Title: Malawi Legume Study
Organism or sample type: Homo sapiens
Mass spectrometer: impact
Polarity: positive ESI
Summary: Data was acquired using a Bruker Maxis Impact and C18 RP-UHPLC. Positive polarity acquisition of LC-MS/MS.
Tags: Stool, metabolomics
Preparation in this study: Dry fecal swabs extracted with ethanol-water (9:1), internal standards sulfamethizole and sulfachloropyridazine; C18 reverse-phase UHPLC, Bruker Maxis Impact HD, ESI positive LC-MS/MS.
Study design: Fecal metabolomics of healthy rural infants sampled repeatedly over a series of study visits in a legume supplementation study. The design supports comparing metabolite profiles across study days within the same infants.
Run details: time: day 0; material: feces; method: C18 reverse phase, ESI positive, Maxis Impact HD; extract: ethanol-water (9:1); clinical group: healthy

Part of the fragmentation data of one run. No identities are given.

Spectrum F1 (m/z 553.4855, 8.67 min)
97.100:6 125.135:6 184.886:4 263.236:12 281.246:15 296.260:5 298.347:9 299.353:7 550.628:100 551.637:54

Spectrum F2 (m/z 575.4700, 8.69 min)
82.946:10 99.043:8 101.042:9 116.071:9 208.903:6 209.099:9 211.046:10 221.112:7 226.935:6 241.069:11 263.164:6 282.267:9 284.808:10 293.211:7 300.970:12 310.045:8 321.241:12 346.795:8 400.293:8 411.280:6 420.743:7 433.037:11 450.993:7 548.929:7 572.036:13 573.448:21 573.488:12 575.464:100

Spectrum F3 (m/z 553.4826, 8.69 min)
87.041:4 117.088:6 167.153:6 184.892:5 296.332:4 298.357:5 352.798:5 550.627:100 551.638:51

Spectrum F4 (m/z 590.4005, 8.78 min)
80.946:4 90.977:9 158.967:6 186.888:4 226.954:5 250.852:4 252.876:8 258.887:4 299.147:9 301.151:7 320.858:4 330.212:5 352.794:5 363.180:4 386.797:6 387.223:4 450.861:4 464.214:5 546.975:4 573.391:5 582.628:5 582.899:5 587.264:4 587.489:4 587.554:38 588.555:29 588.823:7 590.406:100

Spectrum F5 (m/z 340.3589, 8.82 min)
80.951:17 84.090:5 142.122:7 142.947:7 158.157:5 165.123:4 186.185:6 205.026:4 216.928:4 240.242:9 252.962:4 254.231:4 255.039:8 257.060:6 301.903:4 302.038:4 338.118:7 338.165:7 338.355:18 340.358:100

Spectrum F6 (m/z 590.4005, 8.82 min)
186.133:4 247.176:4 251.126:5 284.814:8 287.199:5 299.143:7 302.155:4 310.315:5 352.804:5 352.895:6 446.713:5 464.213:5 545.712:5 553.353:4 587.549:100 587.633:5 588.457:5 588.557:56 590.401:70

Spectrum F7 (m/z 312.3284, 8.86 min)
123.045:6 155.982:3 156.105:5 184.891:3 185.890:6 186.961:4 222.232:6 239.145:6 243.949:4 294.315:4 295.221:6 312.330:100

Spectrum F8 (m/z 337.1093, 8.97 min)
79.051:4 83.087:2 85.099:3 90.976:3 99.080:4 137.028:4 152.013:2 187.034:2 234.233:2 235.198:3 259.886:3 321.317:2 335.234:2 335.317:4 337.105:100

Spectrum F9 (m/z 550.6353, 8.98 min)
80.945:1 82.942:1 87.973:1 107.967:1 172.919:1 174.992:1 175.136:1 190.896:1 200.012:1 211.043:2 216.916:4 240.976:1 271.092:1 284.333:1 284.744:1 298.352:12 299.319:1 316.866:1 326.918:1 358.812:1 379.868:1 396.700:1 479.214:1 534.512:2 546.841:1 548.485:1 549.029:2 550.630:100

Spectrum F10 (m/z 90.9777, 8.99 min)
88.006:39 89.003:100

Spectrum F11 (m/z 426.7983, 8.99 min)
90.954:6 90.977:100 138.126:7 162.907:18 163.112:9 165.093:17 181.104:7 181.158:6 184.894:7 190.901:26 191.974:7 203.116:9 203.180:10 241.081:6 267.143:7 284.816:9 285.826:15 306.255:8 321.019:7 342.756:7 346.787:8 379.984:8 383.017:8 385.725:13 401.981:6 408.381:11 411.383:9 425.289:6

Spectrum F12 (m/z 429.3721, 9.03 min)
80.947:13 82.950:7 90.976:59 119.086:7 130.087:7 144.090:9 144.959:7 158.969:13 165.096:28 177.088:21 191.116:7 195.066:9 205.122:14 226.952:56 231.241:6 258.013:6 279.139:10 311.288:7 335.996:9 338.286:6 341.134:7 359.221:8 402.351:7 402.386:7 403.756:7 427.125:6 427.307:21 429.377:100
